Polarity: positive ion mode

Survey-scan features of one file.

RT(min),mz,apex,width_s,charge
16.91,648.639,4.1e1,9,-
16.91,574.530,3.5e1,7,-
16.91,664.679,2.8e1,9,-
16.91,182.192,2.7e1,7,-
16.91,653.671,1.9e1,4,-
16.92,538.531,3.9e1,11,1
16.92,591.555,3.8e1,2,-
16.92,628.574,2.3e1,3,-
16.92,523.504,2.2e1,6,-
16.92,522.511,2.0e1,4,-
16.92,686.642,1.8e1,4,-
16.92,449.366,1.3e1,6,-
16.93,582.588,5.4e1,5,-
16.93,618.595,5.0e1,14,1
16.93,552.556,4.2e1,4,-
16.93,567.566,3.6e1,4,-
16.93,588.538,3.4e1,4,-
16.93,563.531,3.0e1,4,-
16.93,612.642,1.7e1,9,-
16.93,532.490,1.6e1,4,-
16.93,112.091,1.4e1,4,-
16.93,102.091,1.3e1,4,-
16.94,526.542,2.4e1,5,-
16.94,535.504,2.3e1,4,-
16.94,540.543,2.3e1,5,-
16.94,547.498,2.2e1,6,-
16.94,556.576,1.6e1,5,-
16.95,550.531,3.6e1,4,-
16.95,603.556,2.8e1,3,-
16.95,273.174,2.8e1,6,-
16.95,494.478,1.7e1,4,-
16.95,519.450,1.6e1,4,-
16.95,756.706,1.4e1,6,-
16.95,536.517,3.2e1,4,-
16.95,704.700,2.8e1,4,-
16.96,573.514,2.1e1,5,-
16.96,520.488,1.5e1,4,-
16.97,211.171,4.3e1,5,-
16.97,573.497,2.7e1,6,-
16.97,487.371,2.1e1,3,-
16.98,175.150,4.0e1,5,-
16.98,609.625,2.1e1,3,-
16.98,585.519,1.8e1,4,-
16.98,542.552,1.6e1,5,-
16.99,697.658,7.0e1,4,1
16.99,392.318,6.3e1,5,-
16.99,679.677,5.6e1,6,-
16.99,625.524,2.4e1,5,-
16.99,248.165,2.3e1,5,-
17.00,392.311,6.8e1,5,-
17.00,226.185,6.4e1,5,-
17.00,193.161,6.2e1,4,-
17.00,384.352,4.3e1,6,-
17.00,336.332,3.4e1,3,-
17.00,375.316,3.0e1,4,-
17.00,191.147,2.0e1,3,-
17.00,208.177,1.9e1,3,-
17.00,173.136,1.8e1,5,-
17.01,251.186,5.8e1,7,-
17.01,650.656,5.6e1,7,-
17.01,268.266,4.1e1,3,-
17.01,267.183,3.8e1,2,-
17.01,680.704,3.3e1,5,-
17.01,379.368,1.5e1,7,-
17.01,623.520,1.3e1,5,-
17.01,249.174,3.9e1,4,-
17.01,615.578,1.9e1,5,-
17.02,649.660,6.0e1,5,-
17.02,499.399,1.4e1,4,-
17.03,597.619,2.5e1,5,-
17.03,129.990,1.3e1,3,-
17.04,543.458,1.2e1,3,-
17.05,576.553,4.8e1,11,-
17.05,526.529,3.8e1,6,-
17.05,540.542,3.6e1,4,-
17.05,537.512,3.0e1,3,-
17.05,124.089,1.4e1,4,-
17.06,708.727,1.3e1,5,-
17.06,717.668,1.2e1,3,-
17.06,577.542,3.8e1,6,-
17.06,391.293,3.3e1,7,-
17.06,587.523,3.2e1,6,-
17.06,686.659,3.1e1,6,-
17.06,700.678,2.9e1,5,-
17.06,629.589,2.7e1,7,-
17.06,573.529,2.4e1,3,-
17.06,569.458,1.2e1,4,-
17.07,590.573,5.8e1,7,-
17.07,595.596,4.5e1,13,-
17.07,570.583,2.4e1,6,-
17.07,496.489,2.2e1,6,-
17.07,481.436,1.7e1,4,-
17.08,606.587,6.9e1,6,-
17.08,636.635,5.5e1,8,-
17.08,550.528,5.3e1,9,-
17.08,616.576,4.1e1,14,-
17.08,574.520,3.8e1,2,-
17.08,617.564,3.4e1,6,-
17.08,535.495,2.7e1,6,-
17.08,718.708,2.6e1,5,-
17.08,545.474,2.3e1,6,-
17.08,518.466,2.0e1,9,-
17.08,699.632,2.0e1,4,-
17.08,215.127,1.9e1,6,-
17.08,724.669,1.6e1,3,-
17.08,736.698,1.1e1,5,-
17.09,648.648,6.3e1,5,-
17.09,591.561,5.1e1,23,-
17.09,644.615,4.8e1,3,-
17.09,520.480,3.2e1,10,-
17.09,572.521,2.3e1,6,-
17.09,523.507,2.0e1,5,-
17.09,542.570,2.0e1,4,-
17.09,740.709,1.4e1,4,-
17.09,147.934,1.2e1,4,-
17.10,578.562,6.5e1,9,1
17.10,554.558,6.0e1,3,-
17.10,676.667,5.3e1,3,-
17.10,510.502,3.7e1,8,-
17.11,621.621,4.3e1,5,-
17.11,102.128,4.3e1,16,-
17.11,537.522,3.5e1,9,-
17.11,561.511,2.9e1,6,-
17.11,534.502,2.7e1,4,-
17.11,627.567,2.6e1,4,-
17.11,720.738,2.5e1,6,-
17.11,493.454,1.8e1,8,-
17.11,744.721,1.6e1,6,-
17.12,566.564,6.9e1,8,-
17.12,582.586,6.7e1,5,-
17.12,662.648,5.4e1,9,-
17.12,524.521,4.5e1,7,-
17.12,182.192,4.3e1,20,-
17.12,539.532,3.4e1,8,-
17.12,692.706,3.3e1,4,-
17.12,597.603,3.0e1,7,-
17.12,651.653,2.8e1,4,-
17.12,571.478,2.3e1,3,-
17.12,443.330,2.3e1,5,-
17.12,661.660,2.2e1,6,-
17.12,748.776,1.3e1,4,-
17.12,640.592,3.1e1,3,-
17.12,710.507,3.0e1,5,-
17.12,158.969,2.1e1,4,-
17.12,112.088,2.1e1,13,-
17.12,497.484,2.0e1,4,-
17.12,711.664,1.2e1,7,-
17.13,619.589,4.5e1,8,-
17.13,536.517,4.3e1,3,-
17.13,586.529,3.8e1,8,-
17.13,146.982,3.6e1,9,-
17.13,560.513,3.1e1,4,-
17.13,511.494,2.6e1,9,-
17.13,712.678,2.1e1,4,-
17.13,129.988,1.7e1,6,-
17.13,486.506,1.6e1,8,-
17.13,529.442,1.4e1,5,-
17.13,355.277,1.1e1,5,-
17.14,742.500,6.5e1,5,1
17.14,568.577,6.4e1,17,-
17.14,660.640,5.6e1,12,-
17.14,652.662,4.3e1,3,-
17.14,573.503,3.4e1,8,-
17.14,534.489,3.2e1,3,-
17.14,217.107,2.7e1,14,-
17.15,650.654,5.7e1,6,-
17.15,538.527,5.0e1,11,-
17.15,686.439,4.8e1,6,-
17.15,561.521,3.6e1,6,-
17.15,743.500,3.5e1,7,-
17.15,158.963,2.3e1,5,-
17.15,136.022,2.1e1,3,-
17.15,519.462,2.1e1,9,-
17.16,576.540,5.9e1,3,-
17.16,538.538,5.3e1,8,-
17.16,563.528,4.7e1,10,-
17.16,695.516,4.6e1,7,1
17.16,129.992,2.7e1,6,-
17.16,103.958,2.6e1,14,-
17.16,701.680,2.0e1,5,-
17.16,528.550,1.7e1,7,-
17.17,636.650,5.2e1,4,-
17.17,548.519,4.3e1,8,-
17.17,577.552,3.7e1,6,-
17.17,558.501,2.4e1,12,-
17.17,556.586,2.3e1,7,-
17.17,481.440,1.7e1,4,-
17.17,624.637,5.4e1,5,-
17.17,607.601,4.7e1,5,-
17.17,605.577,4.3e1,11,-
17.17,583.600,2.9e1,15,-
17.17,641.597,2.8e1,6,-
17.17,506.460,2.5e1,4,-
17.17,105.957,1.8e1,12,-
17.17,170.100,1.8e1,8,-
17.17,687.440,1.5e1,4,-
17.17,527.545,1.4e1,8,-
17.18,589.538,4.7e1,6,-
17.19,646.622,5.5e1,13,-
17.19,581.579,4.7e1,5,-
